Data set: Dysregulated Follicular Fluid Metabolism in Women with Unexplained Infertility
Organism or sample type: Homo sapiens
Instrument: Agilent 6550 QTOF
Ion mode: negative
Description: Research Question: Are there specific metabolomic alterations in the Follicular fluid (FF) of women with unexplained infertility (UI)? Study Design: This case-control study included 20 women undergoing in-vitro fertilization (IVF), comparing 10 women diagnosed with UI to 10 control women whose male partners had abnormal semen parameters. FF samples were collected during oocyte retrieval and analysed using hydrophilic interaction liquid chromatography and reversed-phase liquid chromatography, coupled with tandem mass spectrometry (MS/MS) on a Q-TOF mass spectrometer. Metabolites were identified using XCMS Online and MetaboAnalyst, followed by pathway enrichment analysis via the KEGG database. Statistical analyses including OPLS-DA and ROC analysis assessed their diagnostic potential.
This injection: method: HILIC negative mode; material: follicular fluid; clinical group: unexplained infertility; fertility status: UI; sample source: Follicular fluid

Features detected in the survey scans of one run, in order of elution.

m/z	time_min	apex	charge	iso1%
193.9759	18.59	8.9e2	-	-
839.0158	18.59	8.7e2	-	-
735.0061	18.59	7.6e2	-	-
935.0249	18.59	6.2e2	-	-
695.0087	18.59	5.9e2	-	-
114.9321	18.59	5.9e2	-	-
630.9999	18.59	4.9e2	-	-
887.0022	18.63	7.3e2	-	-
833.0216	18.63	6.7e2	-	-
761.0043	18.63	6.5e2	-	-
823.0175	18.63	6.3e2	-	-
637.0104	18.63	6.1e2	-	-
585.0063	18.63	5.2e2	-	-
617.0560	18.65	1.1e3	-	-
558.1960	18.65	8.9e2	-	-
699.0053	18.65	8.2e2	-	-
340.0395	18.65	8.0e2	-	-
793.0086	18.65	7.5e2	-	-
729.0049	18.65	6.9e2	-	-
963.0162	18.65	6.3e2	-	-
461.1612	18.65	6.1e2	-	-
995.0265	18.65	6.1e2	-	-
578.9929	18.65	6.0e2	-	-
987.0424	18.65	5.5e2	-	-
837.0066	18.66	9.2e2	-	-
528.2184	18.66	8.5e2	-	-
701.0083	18.66	7.1e2	-	-
749.0133	18.66	6.7e2	-	-
710.9939	18.66	6.6e2	-	-
989.0244	18.66	6.4e2	-	-
951.0111	18.66	6.3e2	-	-
646.9854	18.66	5.8e2	-	-
740.9918	18.66	5.5e2	-	-
298.1526	18.66	5.4e2	-	-
756.1360	18.66	4.9e2	-	-
785.0022	18.72	7.9e2	-	-
747.0081	18.72	7.4e2	-	-
933.0064	18.72	7.4e2	-	-
678.9961	18.72	7.3e2	-	-
869.0122	18.72	7.1e2	-	-
638.9957	18.72	6.7e2	-	-
588.9933	18.72	6.5e2	-	-
627.0068	18.72	5.6e2	-	-
608.9890	18.72	5.2e2	-	-
234.0002	18.75	1.3e3	-	-
132.8971	18.75	9.8e2	-	-
495.2972	18.75	8.2e2	-	-
853.0105	18.75	7.6e2	-	-
901.0223	18.75	6.7e2	-	-
953.0128	18.75	6.7e2	-	-
727.0099	18.75	6.6e2	-	-
215.0284	18.75	6.1e2	-	-
109.0272	18.75	6.0e2	-	-
745.5296	18.75	5.5e2	-	-
251.0329	18.80	1.7e3	-	-
333.1000	18.80	9.2e2	-	-
611.0006	18.80	9.0e2	-	-
753.0058	18.80	8.6e2	-	-
733.0118	18.80	8.4e2	-	-
255.0447	18.80	8.4e2	-	-
735.0036	18.80	7.7e2	-	-
603.0060	18.80	7.0e2	-	-
697.0008	18.80	6.8e2	-	-
849.6489	18.80	6.1e2	-	-
873.0088	18.80	5.9e2	-	-
991.0293	18.80	5.6e2	-	-
343.0679	18.84	9.5e2	-	-
875.0081	18.84	8.0e2	-	-
193.0518	18.84	7.7e2	-	-
779.0181	18.84	7.6e2	-	-
899.0144	18.84	7.4e2	-	-
841.0117	18.84	6.8e2	-	-
759.0134	18.84	6.8e2	-	-
937.0228	18.84	6.2e2	-	-
281.0534	18.84	5.8e2	-	-
582.9987	18.84	5.1e2	-	-
146.0220	18.88	1.6e3	-	-
739.0073	18.88	7.5e2	-	-
893.0146	18.88	7.4e2	-	-
845.0167	18.88	7.1e2	-	-
713.0154	18.88	7.0e2	-	-
372.1297	18.88	6.5e2	-	-
349.0849	18.88	6.4e2	-	-
587.0057	18.88	6.4e2	-	-
909.0275	18.88	6.3e2	-	-
530.9937	18.88	6.2e2	-	-
741.0055	18.88	6.2e2	-	-
499.1588	18.88	5.6e2	-	-
807.0054	18.94	8.2e2	-	-
472.1652	18.94	7.7e2	-	-
793.0025	18.94	7.4e2	-	-
843.0197	18.94	7.2e2	-	-
923.0200	18.94	7.0e2	-	-
420.1113	18.94	7.0e2	-	-
677.0064	18.94	6.8e2	-	-
773.0041	18.94	6.6e2	-	-
455.1643	18.94	6.0e2	-	-
310.9875	18.94	5.9e2	-	-
313.0957	18.94	5.2e2	-	-
519.2438	18.94	5.0e2	-	-
